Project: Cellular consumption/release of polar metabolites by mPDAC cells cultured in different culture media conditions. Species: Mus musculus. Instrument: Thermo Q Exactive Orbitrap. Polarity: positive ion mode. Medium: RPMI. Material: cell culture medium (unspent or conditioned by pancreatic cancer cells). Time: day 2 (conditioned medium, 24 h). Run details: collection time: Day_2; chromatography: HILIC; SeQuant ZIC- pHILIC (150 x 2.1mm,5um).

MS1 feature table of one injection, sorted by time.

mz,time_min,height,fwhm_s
363.047,14.11,9.3e4,17
135.123,14.11,6.3e4,23
154.130,14.11,5.2e4,17
159.535,14.11,5.2e4,10
416.216,14.11,4.6e4,48
84.081,14.13,5.0e5,21
148.110,14.13,2.6e5,19
130.101,14.13,6.0e4,18
553.865,14.13,5.1e4,10
137.083,14.13,4.7e4,64
147.107,14.15,2.9e5,19
147.108,14.15,2.4e5,16
147.121,14.15,1.5e5,17
130.082,14.15,1.4e5,18
130.082,14.15,1.0e5,8
212.085,14.15,1.0e5,19
266.135,14.15,9.7e4,25
132.091,14.15,5.8e4,17
173.093,14.15,5.4e4,16
154.123,14.15,5.0e4,11
131.084,14.15,4.8e4,11
220.170,14.15,4.3e4,14
143.040,14.17,1.3e5,81
129.076,14.17,5.4e4,25
106.972,14.17,5.3e4,77
221.017,14.17,5.1e4,52
235.081,14.19,6.4e4,18
212.087,14.21,7.7e4,7
130.093,14.21,7.4e4,10
375.939,14.25,5.9e4,20
138.059,14.25,4.3e4,12
136.062,14.29,4.5e4,18
452.882,14.31,4.9e4,71
274.995,14.33,6.1e4,52
346.983,14.33,5.9e4,68
418.895,14.33,5.7e4,13
170.129,14.33,5.1e4,74
335.082,14.33,4.9e4,8
70.065,14.35,2.7e5,7
159.598,14.35,6.1e4,22
378.902,14.35,4.4e4,13
374.904,14.37,5.5e4,10
173.129,14.37,5.1e4,13
168.946,14.39,1.0e5,13
234.918,14.39,6.5e4,16
469.810,14.39,6.2e4,8
181.130,14.41,3.2e5,11
424.045,14.41,1.8e5,7
157.108,14.41,1.5e5,8
400.888,14.41,1.5e5,22
181.116,14.41,1.1e5,5
74.024,14.41,8.3e4,5
72.081,14.41,5.4e4,8
159.543,14.45,2.6e5,7
130.050,14.45,2.3e5,38
159.485,14.45,1.6e5,5
115.996,14.45,9.4e4,10
74.078,14.45,9.2e4,14
90.092,14.45,8.8e4,6
94.785,14.45,7.4e4,8
175.154,14.47,5.1e5,14
175.136,14.47,4.1e5,8
553.860,14.47,1.6e5,8
73.064,14.47,1.4e5,7
78.775,14.47,7.8e4,7
163.129,14.47,7.7e4,7
175.084,14.49,2.9e5,31
175.060,14.49,1.9e5,6
182.146,14.49,1.8e5,11
175.068,14.49,1.6e5,5
341.047,14.49,1.4e5,8
160.586,14.49,9.4e4,5
130.864,14.49,8.8e4,8
159.096,14.51,2.1e5,33
159.481,14.51,2.0e5,8
159.599,14.51,1.9e5,8
188.445,14.51,1.8e5,7
71.804,14.51,8.5e4,12
82.284,14.51,7.8e4,7
238.181,14.53,1.7e5,118
86.420,14.53,1.3e5,12
152.033,14.53,1.2e5,13
159.540,14.55,4.9e5,15
865.326,14.55,2.3e5,10
250.889,14.55,1.6e5,11
411.562,14.55,1.5e5,32
175.150,14.57,6.9e5,15
181.105,14.57,2.3e5,8
393.195,14.57,2.0e5,11
586.862,14.57,1.8e5,15
523.471,14.57,1.8e5,17
131.130,14.57,1.7e5,11
181.176,14.57,1.6e5,11
350.422,14.57,1.6e5,13
94.786,14.57,1.4e5,31
74.231,14.57,1.3e5,18
259.076,14.57,1.2e5,7
133.820,14.57,1.2e5,29
205.905,14.57,1.2e5,10
116.004,14.57,1.2e5,7
99.431,14.57,1.2e5,35
90.042,14.57,1.1e5,30
85.241,14.57,8.7e4,13
424.092,14.58,4.1e5,7
335.084,14.58,2.6e5,10
74.024,14.58,2.0e5,27
310.238,14.58,1.5e5,11
108.151,14.58,1.4e5,23
112.087,14.58,1.4e5,13
85.201,14.58,1.4e5,11
125.920,14.58,1.3e5,19
121.901,14.58,1.3e5,29
81.207,14.58,1.3e5,30
93.018,14.58,1.1e5,12
98.952,14.58,1.1e5,13
183.144,14.60,5.3e5,27
74.079,14.60,3.1e5,14
865.305,14.60,2.7e5,11
424.009,14.60,2.4e5,10
216.328,14.60,2.1e5,29
169.395,14.60,2.0e5,26
384.583,14.60,1.9e5,10
168.776,14.60,1.9e5,29
668.236,14.60,1.7e5,30
245.196,14.60,1.7e5,29
463.989,14.60,1.6e5,13
98.832,14.60,1.5e5,12
115.989,14.60,1.5e5,11
86.032,14.60,1.3e5,18
97.533,14.60,1.3e5,21
72.699,14.60,1.2e5,30
75.486,14.60,1.2e5,25
74.250,14.60,9.5e4,29
135.115,14.62,5.5e5,26
523.455,14.62,2.2e5,11
753.793,14.62,2.2e5,14
128.071,14.62,2.1e5,42
173.117,14.62,2.0e5,10
184.731,14.62,2.0e5,19
136.105,14.62,1.9e5,20
79.029,14.62,1.8e5,14
211.764,14.62,1.8e5,26
188.483,14.62,1.8e5,7
128.709,14.62,1.7e5,26
133.073,14.62,1.6e5,29
301.950,14.62,1.4e5,20
115.618,14.62,1.4e5,24
89.217,14.62,1.4e5,24
94.340,14.62,1.2e5,19
73.917,14.62,1.1e5,15
88.810,14.62,1.1e5,31
78.100,14.62,9.6e4,24
371.213,14.64,6.1e5,14
116.071,14.64,5.6e5,29
157.109,14.64,4.0e5,14
159.483,14.64,2.5e5,14
392.228,14.64,2.1e5,19
121.088,14.64,1.9e5,26
162.562,14.64,1.9e5,25
119.329,14.64,1.8e5,14
85.218,14.64,1.7e5,23
152.945,14.64,1.7e5,27
165.625,14.64,1.7e5,11
144.157,14.64,1.6e5,26
102.385,14.64,1.4e5,13
79.115,14.64,1.4e5,25
320.606,14.64,1.4e5,23
96.145,14.64,1.3e5,24
360.178,14.64,1.3e5,24
87.603,14.64,1.2e5,21
98.002,14.64,1.1e5,27
74.219,14.64,1.1e5,5
98.817,14.64,1.1e5,11
74.235,14.64,9.9e4,17
82.647,14.64,9.1e4,32
164.113,14.66,6.1e5,33
179.133,14.66,3.3e5,21
181.118,14.66,3.2e5,17
377.233,14.66,2.9e5,13
424.003,14.66,2.2e5,29
192.273,14.66,2.1e5,31
256.782,14.66,2.0e5,14
313.176,14.66,1.8e5,23
188.445,14.66,1.8e5,12
116.001,14.66,1.5e5,17
395.817,14.66,1.5e5,8
121.251,14.66,1.5e5,29
225.104,14.66,1.4e5,12
98.813,14.66,1.2e5,17
167.060,14.66,1.2e5,11
181.147,14.68,6.1e5,32
175.105,14.68,5.1e5,26
182.146,14.68,3.6e5,14
219.109,14.68,3.4e5,20
73.064,14.68,3.1e5,17
294.448,14.68,2.2e5,25
149.337,14.68,2.0e5,19
287.220,14.68,2.0e5,25
469.813,14.68,1.9e5,20
92.482,14.68,1.8e5,30
221.040,14.68,1.7e5,18
214.100,14.68,1.7e5,17
88.792,14.68,1.4e5,20
113.241,14.68,1.3e5,19
81.562,14.68,1.2e5,30
662.500,14.70,2.4e5,8
350.414,14.70,2.2e5,29
197.556,14.70,1.6e5,27
71.510,14.70,9.9e4,20
177.120,14.72,5.3e5,23
159.543,14.72,4.7e5,15
175.180,14.72,3.6e5,17
159.600,14.72,2.7e5,19
131.130,14.72,2.6e5,10
523.465,14.72,2.4e5,17
753.776,14.72,1.8e5,11
250.889,14.72,1.7e5,12
98.836,14.72,1.6e5,19
138.012,14.72,1.4e5,12
109.254,14.72,1.2e5,8
74.540,14.72,9.7e4,17
175.092,14.74,6.5e5,13
203.121,14.74,3.3e5,21
668.289,14.74,2.5e5,8
87.079,14.74,2.3e5,26
341.047,14.74,1.9e5,8
312.402,14.74,1.5e5,8
109.809,14.74,1.4e5,15
541.359,14.74,1.4e5,19
107.608,14.74,1.3e5,27
74.852,14.74,1.2e5,26
123.886,14.74,1.2e5,17
119.963,14.74,1.0e5,14
175.146,14.76,5.1e5,17
157.109,14.76,3.2e5,14
264.964,14.76,1.5e5,18
115.967,14.76,1.2e5,5
424.057,14.78,3.0e5,8
335.064,14.78,2.1e5,6
188.470,14.78,1.6e5,6
271.398,14.78,1.4e5,6
294.443,14.78,1.4e5,8
73.611,14.78,1.2e5,14
253.097,14.80,2.5e5,43
181.164,14.80,2.2e5,7
74.079,14.80,2.2e5,7
119.329,14.80,1.2e5,14
74.235,14.80,1.1e5,10
175.169,14.82,1.7e5,11
159.603,14.82,1.3e5,12
159.484,14.82,1.2e5,18
84.881,14.82,8.6e4,10
73.064,14.84,1.3e5,5
115.996,14.84,1.1e5,10
221.040,14.86,1.2e5,12
98.803,14.86,1.0e5,7
94.340,14.86,7.6e4,7
138.005,14.86,6.9e4,12
102.889,14.86,6.5e4,12
112.087,14.88,1.5e5,12
131.163,14.88,7.4e4,14
160.181,14.90,1.2e5,8
182.146,14.92,1.1e5,14
250.890,14.92,9.0e4,16
423.998,14.92,8.1e4,19
85.209,14.92,7.2e4,16
74.079,14.94,1.3e5,7
238.135,14.94,8.6e4,15
271.415,14.94,7.0e4,6
139.051,14.94,5.4e4,53
138.043,14.94,4.7e4,14
72.081,14.94,4.3e4,18
165.625,14.96,6.3e4,13
138.057,14.96,6.3e4,17
96.145,14.96,6.1e4,8
175.022,14.98,7.5e4,11
259.118,14.98,6.4e4,17
89.217,14.98,5.5e4,14
114.055,14.98,5.5e4,19
175.059,15.00,1.5e5,13
76.076,15.00,1.0e5,11
138.033,15.00,5.5e4,14
115.977,15.00,5.2e4,11
181.150,15.04,3.0e5,13
159.544,15.04,1.1e5,6
250.988,15.04,8.3e4,8
261.053,15.04,5.3e4,10
115.985,15.04,4.3e4,10
175.169,15.06,6.7e4,11
335.063,15.08,9.0e4,8
224.296,15.08,5.5e4,8
157.170,15.08,4.9e4,29
153.133,15.10,6.2e4,22
422.870,15.10,6.2e4,35
144.102,15.10,5.0e4,8
256.175,15.10,4.9e4,6
145.986,15.10,4.9e4,16
181.126,15.12,5.1e4,8
264.963,15.12,4.4e4,10
212.150,15.14,7.0e4,13
188.469,15.14,5.2e4,7
167.118,15.16,4.6e4,24
175.150,15.18,6.1e4,8
522.873,15.24,4.3e4,33
134.101,15.28,5.5e4,30
175.088,15.32,7.6e4,8
70.065,15.36,1.3e5,21
212.106,15.36,7.1e4,13
161.096,15.38,1.0e5,42
104.073,15.40,1.1e5,6
424.064,15.44,5.5e4,8
175.113,15.48,2.6e5,19
259.171,15.48,8.5e4,22
212.106,15.48,7.3e4,16
212.087,15.48,7.1e4,17
212.085,15.56,7.7e4,39
212.105,15.77,6.1e4,21
175.113,15.83,1.1e5,15
284.871,15.83,5.7e4,22
325.898,15.83,5.1e4,24
262.889,15.87,8.4e4,19
257.934,15.89,2.1e5,19
337.900,15.89,5.0e4,17
279.915,15.91,5.0e4,24
274.960,15.93,1.0e5,18
212.106,15.97,6.4e4,22
145.109,16.09,9.5e4,35
